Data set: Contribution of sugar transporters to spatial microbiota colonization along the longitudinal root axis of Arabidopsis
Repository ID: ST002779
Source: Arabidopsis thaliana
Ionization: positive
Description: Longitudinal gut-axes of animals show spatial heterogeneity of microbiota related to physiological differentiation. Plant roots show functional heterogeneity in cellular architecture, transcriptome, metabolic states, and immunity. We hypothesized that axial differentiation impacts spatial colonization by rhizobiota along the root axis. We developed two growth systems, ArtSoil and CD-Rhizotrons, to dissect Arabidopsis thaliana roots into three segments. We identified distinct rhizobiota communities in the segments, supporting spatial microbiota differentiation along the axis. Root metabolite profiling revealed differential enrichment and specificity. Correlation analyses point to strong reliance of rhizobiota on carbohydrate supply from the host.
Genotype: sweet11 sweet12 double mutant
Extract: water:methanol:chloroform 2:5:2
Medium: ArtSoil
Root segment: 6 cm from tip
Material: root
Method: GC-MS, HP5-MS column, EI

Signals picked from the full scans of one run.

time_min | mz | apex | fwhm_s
23.93 | 368.3 | 5.5e3 | 2
23.93 | 235.2 | 5.1e3 | 2
23.93 | 288.3 | 4.7e3 | 2
23.93 | 195.0 | 4.3e3 | 3
23.93 | 183.1 | 3.7e3 | 2
23.93 | 141.1 | 3.6e3 | 3
23.93 | 101.0 | 3.3e3 | 2
23.93 | 176.1 | 3.3e3 | 2
23.93 | 153.1 | 2.9e3 | 2
23.93 | 289.2 | 2.9e3 | 2
23.93 | 104.0 | 2.8e3 | 2
23.93 | 485.4 | 2.8e3 | 2
23.93 | 315.1 | 2.3e3 | 3
23.93 | 250.1 | 2.3e3 | 2
23.93 | 339.2 | 2.3e3 | 2
23.93 | 230.1 | 2.3e3 | 2
23.93 | 284.1 | 1.9e3 | 3
23.93 | 370.3 | 1.8e3 | 2
23.93 | 297.1 | 1.7e3 | 3
23.93 | 156.0 | 5.1e3 | 3
24.01 | 215.1 | 1.9e3 | 3
24.08 | 97.1 | 2.6e3 | 2
24.30 | 105.0 | 1.7e3 | 8
24.31 | 156.1 | 1.8e3 | 2
24.36 | 369.1 | 3.0e3 | 4
24.37 | 431.1 | 1.8e3 | 9
24.37 | 221.1 | 1.3e4 | 8
24.38 | 295.1 | 5.5e3 | 5
24.38 | 357.0 | 2.6e3 | 11
24.39 | 355.1 | 8.4e3 | 12
24.39 | 356.0 | 3.5e3 | 10
24.39 | 415.0 | 1.8e3 | 11
24.40 | 503.1 | 2.0e3 | 10
24.41 | 430.1 | 2.5e3 | 11
24.41 | 429.1 | 5.2e3 | 12
24.67 | 222.1 | 6.8e3 | 3
24.67 | 342.0 | 3.2e3 | 4
24.67 | 145.0 | 1.7e3 | 4
24.67 | 279.0 | 1.7e3 | 3
24.67 | 232.0 | 1.6e3 | 4
24.68 | 429.1 | 1.5e4 | 3
24.68 | 431.1 | 4.4e3 | 3
24.68 | 223.0 | 3.8e3 | 3
24.68 | 155.0 | 2.1e3 | 4
24.68 | 297.0 | 1.9e3 | 3
24.68 | 295.1 | 7.5e3 | 3
24.68 | 503.1 | 5.8e3 | 3
24.68 | 369.1 | 4.6e3 | 3
24.68 | 206.1 | 3.5e3 | 3
24.68 | 272.1 | 2.9e3 | 2
24.68 | 415.0 | 2.9e3 | 3
24.68 | 296.1 | 2.7e3 | 3
24.68 | 320.1 | 2.1e3 | 3
24.68 | 453.2 | 2.0e3 | 3
24.68 | 505.1 | 2.0e3 | 3
24.68 | 103.0 | 7.6e3 | 3
24.68 | 243.1 | 6.2e3 | 3
24.68 | 319.1 | 5.1e3 | 3
24.68 | 230.1 | 2.8e3 | 3
24.68 | 257.0 | 2.8e3 | 3
24.68 | 157.0 | 2.7e3 | 4
24.68 | 401.0 | 2.5e3 | 3
24.68 | 324.9 | 2.3e3 | 4
24.68 | 333.0 | 1.9e3 | 3
24.69 | 437.2 | 1.3e4 | 3
24.69 | 129.0 | 1.1e4 | 3
24.69 | 169.0 | 8.2e3 | 3
24.69 | 271.1 | 8.2e3 | 3
24.69 | 205.1 | 7.3e3 | 3
24.69 | 97.0 | 3.1e3 | 44
24.69 | 231.0 | 2.9e3 | 3
24.69 | 130.0 | 2.4e3 | 4
24.69 | 245.0 | 2.3e3 | 3
24.69 | 332.0 | 1.9e3 | 9
24.69 | 229.0 | 1.9e3 | 3
24.69 | 273.0 | 1.7e3 | 3
24.69 | 103.9 | 1.7e3 | 3
24.69 | 451.2 | 8.2e3 | 3
24.69 | 189.0 | 3.6e3 | 3
24.69 | 143.0 | 2.2e3 | 4
24.69 | 156.0 | 2.2e3 | 9
24.69 | 203.0 | 2.1e3 | 3
24.69 | 305.1 | 2.2e3 | 3
24.69 | 259.1 | 1.9e3 | 3
24.85 | 66.0 | 1.9e3 | 60
24.94 | 85.1 | 3.1e3 | 3
24.95 | 219.0 | 5.4e3 | 3
24.95 | 179.0 | 4.8e3 | 3
24.95 | 237.0 | 2.0e3 | 3
24.95 | 236.1 | 5.4e3 | 2
24.95 | 71.1 | 3.4e3 | 3
24.95 | 488.4 | 2.7e3 | 3
24.96 | 238.1 | 2.7e3 | 2
25.49 | 129.0 | 3.5e3 | 9
25.50 | 96.9 | 2.3e3 | 23
25.55 | 97.0 | 2.0e3 | 2
25.59 | 295.1 | 2.3e3 | 4
25.80 | 97.0 | 2.3e3 | 10
25.84 | 355.1 | 1.4e4 | 4
25.84 | 295.1 | 5.3e3 | 4
25.84 | 503.1 | 3.1e3 | 4
25.84 | 369.1 | 2.9e3 | 4
25.84 | 223.0 | 2.9e3 | 4
25.84 | 415.0 | 2.1e3 | 5
25.84 | 429.1 | 8.7e3 | 4
25.84 | 504.1 | 1.8e3 | 3
25.85 | 222.0 | 4.4e3 | 4
25.85 | 357.1 | 3.2e3 | 4
25.85 | 431.1 | 2.8e3 | 4
25.85 | 356.1 | 4.9e3 | 4
25.85 | 296.0 | 1.9e3 | 4
25.85 | 401.0 | 1.7e3 | 4
25.93 | 316.2 | 5.9e3 | 3
25.95 | 175.1 | 3.1e3 | 4
25.97 | 66.0 | 2.1e3 | 43
26.46 | 66.0 | 1.8e3 | 18
26.56 | 219.0 | 2.4e3 | 3
26.56 | 576.5 | 1.8e3 | 3
26.69 | 183.1 | 1.7e3 | 3
26.84 | 97.0 | 1.8e3 | 1
